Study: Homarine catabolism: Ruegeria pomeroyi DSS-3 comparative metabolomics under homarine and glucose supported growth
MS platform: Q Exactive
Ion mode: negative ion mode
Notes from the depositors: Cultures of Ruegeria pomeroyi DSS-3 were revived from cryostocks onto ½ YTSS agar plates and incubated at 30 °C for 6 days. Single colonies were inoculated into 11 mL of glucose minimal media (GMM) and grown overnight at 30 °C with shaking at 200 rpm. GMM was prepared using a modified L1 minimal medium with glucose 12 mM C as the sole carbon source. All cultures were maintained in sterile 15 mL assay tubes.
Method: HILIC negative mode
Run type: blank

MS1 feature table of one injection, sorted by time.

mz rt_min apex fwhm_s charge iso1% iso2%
150.0299 3.25 4.2e4 15 - - -
191.0931 3.25 4.1e4 8 - - -
100.9449 3.26 1.8e5 21 - - -
206.1626 3.26 4.5e4 10 - - -
158.9109 3.28 1.5e5 40 - - -
176.8425 3.28 1.3e5 38 - - -
178.8425 3.28 1.2e5 25 - - -
180.8394 3.28 7.9e4 22 - - -
339.1996 3.28 3.9e4 32 - - -
136.9904 3.31 6.9e4 20 - - -
118.0035 3.31 3.9e4 9 - - -
135.9699 3.31 3.9e4 20 - - -
283.6297 3.31 3.4e4 11 - - -
82.0479 3.37 8.7e4 43 - - -
310.9019 3.37 4.0e4 60 - - -
160.9105 3.39 1.5e5 31 - - -
61.0029 3.39 6.3e4 16 - - -
241.2170 3.39 3.8e4 22 - - -
258.9211 3.39 3.5e4 9 - - -
236.1244 3.39 3.3e4 22 - - -
115.0025 3.40 5.5e4 28 - - -
474.2858 3.40 4.7e4 54 - - -
119.0238 3.40 4.6e4 11 - - -
133.0396 3.40 4.3e4 7 - - -
164.0456 3.40 4.0e4 7 - - -
87.0188 3.42 9.0e4 12 - - -
110.0429 3.45 3.8e4 14 - - -
248.0798 3.48 6.4e4 53 - - -
117.0545 3.48 6.1e4 43 - - -
137.0459 3.48 3.5e4 8 - - -
190.0727 3.50 8.4e4 8 - - -
162.0777 3.50 8.3e4 17 - - -
161.0459 3.50 7.8e4 12 - - -
160.0620 3.50 5.5e4 20 - - -
128.0091 3.50 5.2e4 36 - - -
66.0085 3.51 1.4e5 6 - - -
357.0616 3.51 5.4e4 16 - - -
164.0456 3.53 5.2e4 23 - - -
78.9176 3.53 3.6e4 10 - - -
313.9309 3.55 5.2e4 41 - - -
226.8920 3.56 5.2e4 20 - - -
146.0350 3.56 4.5e4 13 - - -
250.1448 3.56 3.9e4 7 - - -
114.9351 3.56 3.8e4 25 - - -
164.0821 3.58 4.5e4 9 - - -
165.0548 3.58 3.7e4 7 - - -
216.0887 3.58 3.6e4 15 - - -
135.9700 3.59 3.8e4 14 - - -
188.9388 3.59 3.4e4 7 - - -
169.0690 3.61 1.5e5 15 - - -
141.0739 3.61 4.6e4 9 - - -
92.0323 3.61 3.8e4 20 - - -
89.0132 3.62 4.0e4 33 - - -
135.0553 3.62 3.9e4 15 - - -
156.0557 3.62 3.8e4 8 - - -
121.0508 3.64 2.1e5 7 - - -
171.0667 3.64 1.6e5 7 - - -
186.0777 3.64 1.2e5 13 - - -
90.0085 3.64 8.2e4 7 - - -
160.9716 3.64 7.6e4 14 - - -
187.0618 3.64 5.3e4 15 - - -
160.0507 3.64 5.2e4 5 - - -
133.0397 3.64 4.9e4 22 - - -
202.0727 3.64 4.1e4 16 - - -
119.0239 3.64 3.7e4 9 - - -
82.9597 3.64 3.6e4 18 - - -
168.9986 3.66 1.0e5 22 - - -
185.0823 3.66 5.7e4 7 - - -
225.0889 3.66 4.4e4 17 - - -
146.0237 3.66 4.2e4 73 - - -
84.0272 3.67 4.5e4 12 - - -
61.0080 3.67 4.3e4 21 - - -
170.9960 3.69 5.9e4 142 - - -
165.0773 3.69 5.4e4 24 - - -
150.0298 3.69 4.0e4 7 - - -
168.0658 3.72 1.3e5 15 - - -
61.0261 3.72 5.6e4 16 - - -
150.9878 3.72 3.9e4 13 - - -
265.1575 3.72 3.8e4 6 - - -
76.9868 3.74 9.9e4 6 - - -
76.0109 3.74 6.6e4 12 - - -
84.0443 3.74 4.3e4 9 - - -
226.8877 3.75 4.6e4 28 - - -
80.9652 3.77 3.5e4 8 - - -
87.0075 3.78 9.3e4 22 - - -
294.1793 3.78 4.9e4 10 - - -
140.0455 3.78 4.5e4 16 - - -
139.0503 3.78 4.0e4 25 - - -
183.0667 3.80 4.3e4 7 - - -
84.9499 3.81 2.2e5 12 - - -
112.9844 3.81 1.7e5 13 - - -
61.0166 3.81 1.0e5 11 - - -
123.0189 3.81 5.5e4 8 - - -
156.0557 3.81 3.7e4 8 - - -
140.9851 3.81 3.5e4 9 - - -
136.0505 3.83 2.1e5 7 - - -
133.0509 3.83 1.6e5 4 - - -
101.0232 3.83 6.9e4 21 - - -
84.0192 3.83 5.3e4 15 - - -
146.0350 3.83 5.3e4 7 - - -
94.0286 3.83 5.1e4 27 - - -
173.0458 3.83 5.1e4 10 - - -
133.0590 3.83 5.0e4 12 - - -
184.0620 3.83 3.7e4 13 - - -
82.0286 3.85 2.8e5 10 - - -
134.0349 3.85 2.3e5 8 - - -
107.0432 3.85 2.2e5 7 - - -
107.0239 3.85 1.5e5 6 - - -
159.0667 3.85 1.5e5 6 - - -
157.0510 3.85 1.2e5 10 - - -
135.0553 3.85 5.7e4 8 - - -
161.0824 3.85 5.6e4 18 - - -
98.0348 3.85 5.4e4 18 - - -
187.0617 3.85 5.3e4 15 - - -
115.0501 3.85 4.9e4 6 - - -
200.0936 3.85 4.5e4 5 - - -
216.0887 3.85 4.4e4 6 - - -
104.0241 3.85 4.3e4 14 - - -
119.0239 3.85 4.2e4 5 - - -
191.0932 3.85 3.8e4 5 - - -
225.0890 3.85 3.8e4 9 - - -
143.0704 3.85 3.6e4 15 - - -
110.0428 3.85 3.3e4 14 - - -
135.9700 3.86 3.6e4 6 - - -
171.1018 3.88 5.9e4 17 - - -
234.9321 3.90 3.4e4 15 - - -
215.0924 3.91 4.9e4 9 - - -
155.9460 3.91 4.4e4 73 - - -
168.0493 3.93 8.3e4 15 - - -
72.9919 3.93 6.1e4 20 - - -
155.0010 3.93 5.6e4 15 - - -
140.0094 3.93 4.1e4 22 - - -
269.2486 3.93 3.8e4 9 - - -
163.0756 3.94 1.1e5 8 - - -
292.8913 3.94 4.8e4 9 - - -
134.9720 3.94 3.5e4 14 - - -
131.0353 3.96 1.5e5 9 - - -
115.0389 3.96 1.1e5 30 - - -
61.0167 3.96 5.9e4 5 - - -
211.0971 3.96 4.2e4 5 - - -
159.0667 3.97 1.5e5 16 - - -
111.0188 3.97 1.1e5 19 - - -
116.0243 3.97 6.3e4 15 - - -
123.0188 3.97 5.3e4 6 - - -
184.0621 3.97 4.5e4 6 - - -
160.0509 3.97 4.4e4 16 - - -
185.1539 3.97 4.2e4 9 - - -
200.0936 3.97 3.9e4 19 - - -
190.0728 3.97 3.9e4 13 - - -
194.0755 3.99 7.2e4 28 - - -
107.0369 3.99 4.1e4 24 - - -
172.0620 4.01 8.8e4 7 - - -
174.0778 4.01 5.0e4 6 - - -
160.0620 4.01 4.9e4 16 - - -
119.0239 4.01 4.1e4 6 - - -
283.6295 4.01 4.0e4 57 - - -
61.0015 4.02 1.7e5 7 - - -
173.0459 4.02 5.5e4 5 - - -
241.2171 4.02 4.1e4 17 - - -
118.0035 4.02 3.9e4 15 - - -
258.9212 4.04 3.7e4 44 - - -
61.0148 4.06 5.9e4 22 - - -
106.9796 4.06 3.6e4 6 - - -
154.9464 4.09 3.2e5 126 - - -
126.0298 4.09 3.3e4 12 - - -
101.0232 4.10 1.2e5 21 - - -
292.8915 4.10 6.0e4 22 - - -
215.1283 4.12 5.3e4 15 - - -
146.0350 4.12 4.8e4 13 - - -
84.0272 4.12 4.8e4 8 - - -
68.9945 4.12 4.1e4 8 - - -
150.0299 4.12 3.9e4 22 - - -
129.0182 4.17 5.8e4 56 - - -
156.9956 4.17 5.1e4 24 - - -
129.0546 4.17 4.0e4 35 - - -
118.9258 4.17 3.6e4 11 - - -
174.9539 4.18 7.9e4 39 - - -
225.0889 4.18 4.8e4 13 - - -
474.2861 4.18 4.1e4 10 - - -
164.0344 4.21 4.2e4 31 - - -
311.1687 4.23 6.7e4 131 - - -
61.0257 4.23 4.7e4 29 - - -
206.0464 4.23 4.2e4 37 - - -
269.2487 4.23 3.7e4 13 - - -
145.0510 4.26 3.4e5 4 - - -
130.0399 4.26 3.0e5 4 - - -
133.0509 4.26 2.3e5 4 - - -
118.0399 4.26 2.2e5 4 - - -
148.0506 4.26 2.1e5 4 - - -
157.0511 4.26 2.0e5 4 - - -
119.0602 4.26 8.7e4 6 - - -
133.0396 4.26 7.3e4 12 - - -
116.0242 4.26 6.8e4 17 - - -
226.8839 4.26 5.0e4 25 - - -
185.0029 4.26 4.3e4 17 - - -
157.0113 4.28 4.0e4 11 - - -
214.0802 4.29 1.4e5 66 - - -
101.0232 4.29 1.0e5 4 - - -
195.9053 4.29 5.0e4 30 - - -
122.9664 4.29 4.0e4 20 - - -
